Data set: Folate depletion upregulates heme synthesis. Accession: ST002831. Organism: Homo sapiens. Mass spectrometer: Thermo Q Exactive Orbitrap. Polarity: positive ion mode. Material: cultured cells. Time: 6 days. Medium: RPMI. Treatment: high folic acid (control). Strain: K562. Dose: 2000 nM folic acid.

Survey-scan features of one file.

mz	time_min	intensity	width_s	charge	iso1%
205.082	10.92	5.2e5	15	-	-
293.992	10.92	3.9e5	11	-	-
620.073	10.92	3.8e5	17	-	-
363.510	10.92	3.7e5	11	-	-
708.368	10.92	3.1e5	15	-	-
620.198	10.92	2.5e5	22	-	-
271.056	10.92	2.0e5	15	-	-
300.035	10.92	1.6e5	9	-	-
82.014	10.92	1.2e5	13	-	-
256.045	10.92	1.1e5	22	-	-
127.000	10.92	1.1e5	9	-	-
292.066	10.92	1.0e5	13	-	-
571.000	10.96	1.2e6	15	1	28
586.977	10.96	6.5e5	13	-	-
619.823	10.96	4.7e5	19	-	-
507.964	10.96	3.9e5	17	-	-
547.000	10.96	3.8e5	15	-	-
139.018	10.96	3.0e5	24	-	-
567.971	10.96	2.5e5	17	-	-
794.059	10.96	2.4e5	11	-	-
137.065	10.96	2.3e5	15	-	-
293.098	10.96	2.2e5	26	-	-
766.624	10.96	1.8e5	11	-	-
410.026	10.96	1.7e5	15	-	-
257.112	10.96	1.4e5	11	-	-
269.053	10.96	1.4e5	11	-	-
560.926	10.96	1.4e5	13	-	-
359.085	10.96	1.3e5	13	-	-
214.099	10.96	1.3e5	17	-	-
397.165	10.99	5.7e5	37	-	-
88.039	10.99	4.5e5	13	-	-
693.012	10.99	3.8e5	11	-	-
219.050	10.99	3.0e5	17	-	-
337.088	10.99	2.6e5	19	-	-
423.118	10.99	2.6e5	15	-	-
230.030	10.99	2.1e5	13	-	-
912.006	10.99	2.0e5	13	-	-
207.998	10.99	1.7e5	15	-	-
318.082	10.99	1.2e5	11	-	-
302.997	10.99	1.2e5	9	-	-
